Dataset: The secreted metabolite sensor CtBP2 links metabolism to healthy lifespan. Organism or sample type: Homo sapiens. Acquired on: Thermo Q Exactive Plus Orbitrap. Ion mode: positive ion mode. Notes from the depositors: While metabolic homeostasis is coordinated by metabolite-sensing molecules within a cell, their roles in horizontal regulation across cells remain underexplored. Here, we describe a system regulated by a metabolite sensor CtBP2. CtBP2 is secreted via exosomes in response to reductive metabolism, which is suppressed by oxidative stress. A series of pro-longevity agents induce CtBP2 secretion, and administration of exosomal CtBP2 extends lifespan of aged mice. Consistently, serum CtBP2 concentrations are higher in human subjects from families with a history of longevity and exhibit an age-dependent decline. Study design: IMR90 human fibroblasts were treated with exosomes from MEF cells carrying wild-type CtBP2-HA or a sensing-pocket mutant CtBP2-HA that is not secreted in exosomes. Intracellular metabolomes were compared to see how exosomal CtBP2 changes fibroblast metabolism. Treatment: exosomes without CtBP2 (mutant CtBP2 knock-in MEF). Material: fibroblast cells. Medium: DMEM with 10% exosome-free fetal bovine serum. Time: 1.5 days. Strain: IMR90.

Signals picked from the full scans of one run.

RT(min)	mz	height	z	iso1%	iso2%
18.56	194.081	1.6e4	1	10	-
18.57	155.028	8.1e4	2	12	-
18.57	208.974	7.1e4	-	-	-
18.57	309.049	4.8e4	1	10	-
18.57	280.995	4.2e4	1	6	25
18.57	154.047	3.4e4	1	6	-
18.57	190.963	3.4e4	-	-	-
18.57	293.071	2.7e4	1	9	14
18.57	295.060	2.5e4	1	11	-
18.57	123.065	1.8e4	-	-	-
18.57	193.002	1.8e4	-	-	-
18.57	265.023	1.6e4	-	-	-
18.57	232.994	1.6e4	-	-	-
18.57	237.028	1.4e4	-	-	-
18.57	323.026	1.4e4	-	-	-
18.57	329.017	1.3e4	-	-	-
18.57	164.022	1.2e4	-	-	-
18.57	245.982	1.2e4	-	-	-
18.58	165.076	1.3e5	-	-	-
18.58	327.037	3.9e4	1	9	14
18.58	129.054	3.3e4	-	-	-
18.58	203.052	3.2e4	1	9	-
18.58	392.124	2.4e4	1	16	-
18.58	210.046	2.1e4	-	-	-
18.58	301.085	2.0e4	2	20	-
18.58	417.069	1.7e4	-	-	-
18.58	201.052	1.6e4	-	-	-
18.58	170.021	1.5e4	-	-	-
18.58	251.992	1.3e4	-	-	-
18.58	210.974	1.2e4	-	-	-
18.59	90.055	4.6e4	-	-	-
18.59	220.118	1.7e4	-	-	-
18.59	133.069	1.4e4	-	-	-
18.59	145.049	1.3e4	-	-	-
18.59	324.013	2.9e4	-	-	-
18.60	223.039	1.6e4	-	-	-
18.61	204.123	5.8e4	1	9	-
18.63	205.082	2.2e4	-	-	-
18.63	447.172	1.4e4	-	-	-
18.69	192.069	1.1e5	1	8	5
18.69	189.087	3.0e4	1	8	-
18.69	175.071	2.0e4	-	-	-
18.69	319.113	1.7e4	1	18	-
18.71	387.146	1.1e5	1	13	-
18.71	365.165	4.3e4	1	11	-
18.71	129.054	3.3e4	-	-	-
18.71	283.011	2.1e4	-	-	-
18.72	115.039	1.9e4	-	-	-
18.72	401.126	1.2e4	1	23	-
18.73	118.086	1.2e5	-	-	-
18.73	190.107	2.8e4	-	-	-
18.73	157.086	1.5e4	-	-	-
18.74	214.092	2.5e4	-	-	-
18.74	141.091	1.4e4	-	-	-
18.74	133.049	1.2e4	-	-	-
18.75	179.055	8.3e4	1	7	-
18.75	162.076	6.1e4	1	7	-
18.76	131.034	6.3e4	1	6	-
18.77	149.044	1.8e4	-	-	-
18.77	129.054	1.7e4	-	-	-
18.78	118.086	1.3e5	-	-	-
18.78	164.055	1.3e4	-	-	-
18.79	168.979	9.1e4	-	-	-
18.79	164.984	6.5e4	-	-	-
18.79	182.995	2.4e4	-	-	-
18.79	170.980	2.4e4	-	-	-
18.79	132.958	2.2e4	-	-	-
18.79	196.974	2.1e4	-	-	-
18.79	283.011	2.0e4	-	-	-
18.79	184.995	1.7e4	-	-	-
18.79	180.979	1.6e4	-	-	-
18.79	182.958	1.5e4	-	-	-
18.79	148.973	1.4e4	-	-	-
18.79	152.969	1.3e4	-	-	-
18.81	190.071	8.1e4	1	9	-
18.83	208.064	1.3e4	-	-	-
18.83	169.086	1.3e4	1	15	-
18.84	119.034	3.6e4	1	7	-
18.84	137.044	2.4e4	-	-	-
18.86	141.091	1.5e4	-	-	-
18.86	113.060	1.3e4	-	-	-
18.87	219.097	1.4e5	1	10	1
18.87	254.102	2.2e4	1	16	-
18.87	255.064	1.2e4	-	-	-
18.88	305.097	1.3e4	-	-	-
18.88	241.079	1.2e4	-	-	-
18.90	132.958	2.9e4	-	-	-
18.90	114.066	1.4e4	-	-	-
18.91	130.050	2.8e4	-	-	-
18.91	141.091	1.4e4	-	-	-
18.91	170.042	1.9e4	-	-	-
18.91	259.092	1.4e4	1	13	-
18.91	208.081	1.3e4	-	-	-
18.92	192.086	6.2e4	1	8	-
18.93	194.032	2.0e4	-	-	-
18.93	295.113	1.3e4	1	10	-
18.94	106.050	4.7e4	-	-	-
18.94	141.091	1.5e4	-	-	-
18.96	238.107	3.1e4	-	-	-
18.97	113.060	1.4e4	-	-	-
18.97	220.081	5.6e4	-	-	-
18.97	353.116	4.7e4	1	18	6
18.98	304.113	1.3e4	1	18	-
18.99	177.050	2.8e4	-	-	-
19.01	387.146	2.3e4	1	11	-
19.05	132.958	2.0e4	-	-	-
19.05	69.112	1.2e4	-	-	-
19.06	141.091	1.5e4	-	-	-
19.07	113.060	1.3e4	-	-	-
19.09	69.113	5.0e4	-	-	-
19.09	215.128	2.1e4	-	-	-
19.11	118.086	1.3e5	-	-	-
19.11	340.080	1.1e5	1	11	4
19.20	263.087	3.3e4	1	11	-
19.20	141.091	1.6e4	-	-	-
19.22	255.512	1.4e4	-	-	-
19.23	291.082	5.7e4	1	12	-
19.24	322.065	1.8e4	1	17	-
19.25	349.036	1.7e4	2	22	-
19.26	157.011	7.4e4	1	5	-
19.26	344.058	6.0e4	-	-	-
19.26	360.032	2.6e4	1	14	11
19.26	665.128	2.3e4	-	-	-
19.26	304.066	2.0e4	-	-	-
19.26	322.969	1.8e4	-	-	-
19.26	291.032	1.6e4	-	-	-
19.26	172.984	1.4e4	-	-	-
19.27	339.103	3.6e4	-	-	-
19.27	234.953	2.5e4	1	8	12
19.27	322.086	1.3e4	-	-	-
19.27	71.013	1.2e4	-	-	-
19.29	152.055	9.8e4	1	4	-
19.29	130.050	9.5e4	-	-	-
19.29	643.146	4.3e4	-	-	-
19.29	269.050	1.7e4	-	-	-
19.29	99.008	1.6e4	-	-	-
19.29	169.086	1.2e4	-	-	-
19.30	453.146	2.1e4	-	-	-
19.31	118.086	1.4e5	-	-	-
19.31	660.173	5.7e4	1	32	8
19.32	322.072	2.7e4	1	16	-
19.33	157.086	1.2e4	-	-	-
19.35	176.055	1.2e5	-	-	-
19.35	134.045	1.2e4	-	-	-
19.35	622.040	1.2e4	-	-	-
19.36	233.077	6.2e4	-	-	-
19.37	264.071	3.7e4	1	11	-
19.38	305.097	3.5e4	1	11	-
19.38	141.091	1.5e4	-	-	-
19.41	473.101	1.4e4	-	-	-
19.43	87.080	3.6e4	-	-	-
19.45	168.005	3.1e4	-	-	-
19.46	312.128	9.1e4	1	13	-
19.46	205.068	2.8e4	-	-	-
19.46	165.076	2.7e4	-	-	-
19.46	334.110	2.1e4	-	-	-
19.46	148.060	2.1e4	-	-	-
19.46	387.146	2.0e4	-	-	-
19.47	84.044	1.2e5	1	5	-
19.47	247.985	2.7e4	-	-	-
19.47	229.974	2.3e4	-	-	-
19.47	359.016	1.6e4	-	-	-
19.48	152.032	9.3e4	1	6	-
19.48	175.023	3.2e4	1	8	-
19.48	410.116	2.8e4	1	18	-
19.48	147.076	2.8e4	1	6	-
19.48	797.243	1.9e4	1	40	-
19.48	131.047	1.4e4	-	-	-
19.48	193.034	4.1e4	1	9	-
19.48	210.061	1.9e4	1	12	-
19.48	297.048	1.6e4	1	16	11
19.48	141.091	1.3e4	-	-	-
19.49	813.217	2.5e4	1	45	11
19.50	114.066	2.4e4	-	-	-
19.53	141.091	1.4e4	1	15	-
19.55	169.086	1.2e4	-	-	-
19.66	69.113	4.9e4	-	-	-
19.66	69.112	1.3e4	-	-	-
19.67	141.091	1.7e4	-	-	-
19.67	659.984	4.3e4	1	12	9
19.67	87.080	3.9e4	-	-	-
19.67	132.958	2.5e4	-	-	-
19.69	168.979	6.0e4	-	-	-
19.69	113.060	1.3e4	-	-	-
19.74	141.091	1.4e4	-	-	-
19.74	292.102	2.1e4	1	13	-
19.74	169.086	1.2e4	-	-	-
19.76	132.958	2.2e4	-	-	-
19.77	65.060	1.3e5	-	-	-
19.77	113.060	1.2e4	-	-	-
19.78	73.065	5.0e4	-	-	-
19.79	243.050	2.6e4	1	14	-
19.80	211.023	1.2e5	1	9	1
19.80	172.006	1.2e5	-	-	-
19.80	87.080	3.8e4	-	-	-
19.81	229.034	4.8e4	1	11	-
19.81	261.060	1.3e4	1	18	-
19.83	168.979	6.9e4	-	-	-
19.83	74.096	5.6e4	-	-	-
19.83	170.980	1.9e4	-	-	-
19.83	182.995	1.6e4	-	-	-
19.83	180.979	1.5e4	-	-	-
19.83	184.995	1.5e4	-	-	-
19.83	196.974	1.3e4	-	-	-
19.83	182.958	1.2e4	-	-	-
19.85	132.958	1.9e4	-	-	-
19.86	174.022	1.6e4	-	-	-
19.90	141.091	1.5e4	-	-	-
19.91	157.086	1.4e4	-	-	-
19.98	118.086	1.2e5	-	-	-
19.98	87.080	3.8e4	-	-	-
19.99	69.113	4.0e4	-	-	-
20.00	132.958	2.4e4	-	-	-
20.00	170.980	1.9e4	-	-	-
20.02	113.060	1.2e4	-	-	-
20.03	644.010	1.3e4	-	-	-
20.09	162.969	1.2e4	-	-	-
20.10	129.018	3.2e4	-	-	-
20.11	175.023	4.5e4	-	-	-
20.11	113.060	1.4e4	-	-	-
20.12	87.080	3.4e4	-	-	-
20.12	169.086	1.2e4	-	-	-
20.23	423.017	2.6e4	1	19	11
20.23	193.030	1.3e4	-	-	-
20.24	230.990	5.6e4	1	7	9
20.24	111.008	3.9e4	-	-	-
20.24	408.046	2.6e4	-	-	-
20.25	240.071	2.2e4	-	-	-
20.25	165.039	1.5e4	-	-	-
20.25	215.016	1.0e5	1	7	-
20.25	222.061	2.2e4	-	-	-
20.25	219.994	1.7e4	2	16	-
20.26	118.086	1.3e5	-	-	-
20.26	438.980	2.8e4	1	13	19
20.26	631.007	1.6e4	1	21	21
20.26	409.019	1.3e4	-	-	-
20.27	402.087	5.3e4	-	-	-
20.27	111.008	3.9e4	-	-	-
20.27	437.972	1.3e4	-	-	-
20.28	69.113	5.1e4	-	-	-
20.28	114.066	2.5e4	-	-	-
20.28	556.092	2.2e4	1	19	-
20.31	292.959	3.3e4	-	-	-
20.31	165.076	2.2e4	-	-	-
20.31	278.979	2.1e4	-	-	-
20.31	397.095	1.2e4	-	-	-
20.34	364.064	6.7e4	-	-	-
20.39	118.086	1.3e5	-	-	-
20.41	141.091	1.5e4	1	13	-
20.44	74.096	5.4e4	-	-	-
20.47	141.091	1.8e4	-	-	-
20.49	113.059	1.2e4	-	-	-
20.50	69.113	4.7e4	-	-	-
20.55	169.086	1.3e4	-	-	-
20.56	84.960	3.3e4	-	-	-
20.57	87.080	3.4e4	-	-	-
20.57	87.044	1.2e4	-	-	-
20.58	113.060	1.2e4	-	-	-
20.60	141.091	1.4e4	-	-	-
20.61	168.979	7.8e4	-	-	-
20.61	164.984	5.7e4	-	-	-
20.61	132.958	4.2e4	-	-	-
20.61	136.953	2.8e4	-	-	-
20.61	122.974	2.1e4	-	-	-
20.61	170.980	2.1e4	-	-	-
20.61	659.984	2.0e4	-	-	-
20.61	182.995	1.8e4	-	-	-
20.61	164.948	1.8e4	-	-	-
20.61	180.979	1.7e4	-	-	-
20.61	118.942	1.7e4	-	-	-
20.61	191.972	1.7e4	-	-	-
20.61	148.973	1.6e4	-	-	-
20.61	184.995	1.5e4	-	-	-
20.61	90.948	1.5e4	-	-	-
20.61	182.958	1.5e4	-	-	-
20.61	196.974	1.5e4	-	-	-
20.61	162.969	1.4e4	-	-	-
20.61	104.963	1.3e4	-	-	-
20.61	106.964	1.3e4	-	-	-
20.63	332.095	1.2e4	-	-	-
20.67	113.060	1.2e4	-	-	-
20.68	326.107	5.1e4	1	12	-
20.69	141.091	1.6e4	-	-	-
20.69	99.044	1.4e4	-	-	-
20.71	150.969	1.5e5	-	-	-
20.72	132.958	1.8e4	-	-	-
20.72	169.086	1.3e4	-	-	-
20.73	87.080	3.8e4	-	-	-
20.74	141.091	1.5e4	-	-	-
20.76	167.013	3.4e4	-	-	-
20.76	166.986	1.2e4	-	-	-
20.76	132.958	2.8e4	-	-	-
20.78	117.018	2.0e4	-	-	-
20.78	200.113	1.8e4	-	-	-
20.81	133.080	4.3e4	-	-	-
20.81	101.023	1.5e4	-	-	-
20.82	69.113	4.6e4	-	-	-
20.82	113.060	1.3e4	-	-	-
20.82	118.086	1.3e5	-	-	-
20.84	251.076	3.6e4	-	-	-
20.84	286.113	1.4e4	-	-	-
20.89	69.113	4.5e4	-	-	-
20.89	87.080	3.7e4	-	-	-
20.89	113.060	1.2e4	-	-	-
20.93	65.060	1.2e5	-	-	-
20.95	118.086	1.3e5	-	-	-
20.95	132.958	1.6e4	-	-	-
21.00	132.958	1.6e4	-	-	-
21.02	113.060	1.2e4	-	-	-
21.03	194.032	4.0e4	-	-	-
21.04	249.155	1.6e4	-	-	-
21.11	132.958	3.5e4	-	-	-
21.13	212.041	2.6e4	-	-	-
21.14	424.082	2.2e4	1	27	-
21.15	213.046	1.1e5	1	23	-
21.16	118.086	1.3e5	-	-	-
21.17	297.988	2.8e4	-	-	-
21.17	113.060	1.3e4	-	-	-
21.17	622.040	1.2e4	-	-	-
21.18	634.114	4.4e4	-	-	-
21.18	213.040	2.7e4	-	-	-
21.18	234.025	1.8e4	-	-	-
21.18	845.148	1.3e4	-	-	-
21.20	118.086	1.3e5	-	-	-
21.23	170.979	1.8e4	-	-	-
21.25	183.086	1.1e5	1	6	1
21.25	132.958	2.9e4	-	-	-
21.25	394.122	1.4e4	-	-	-
21.26	118.086	1.4e5	-	-	-
21.31	132.958	1.9e4	-	-	-
21.33	113.060	1.3e4	-	-	-
21.33	141.091	1.6e4	-	-	-
21.34	99.044	1.2e4	-	-	-
21.40	69.113	5.2e4	-	-	-
21.40	69.112	1.5e4	-	-	-
21.43	113.060	1.3e4	-	-	-
21.44	118.086	1.2e5	-	-	-
21.45	132.958	2.5e4	-	-	-
21.46	69.113	5.5e4	-	-	-
21.50	170.980	1.2e4	-	-	-
21.53	113.060	1.2e4	-	-	-
21.57	132.958	2.0e4	-	-	-
21.58	170.980	1.6e4	-	-	-
21.59	69.113	5.5e4	-	-	-
21.60	118.086	1.2e5	-	-	-
21.60	87.080	3.9e4	-	-	-
21.61	69.113	5.5e4	-	-	-
21.63	182.995	2.4e4	-	-	-
21.65	118.086	1.2e5	-	-	-
21.66	113.060	1.3e4	1	13	-
21.76	69.113	5.5e4	-	-	-
21.76	113.060	1.4e4	-	-	-
21.77	132.958	3.8e4	-	-	-
21.78	69.112	1.6e4	-	-	-
21.80	99.044	1.3e4	-	-	-
21.84	132.958	2.0e4	-	-	-
21.89	118.086	1.2e5	-	-	-
21.89	113.060	1.3e4	-	-	-
21.95	113.060	1.3e4	-	-	-
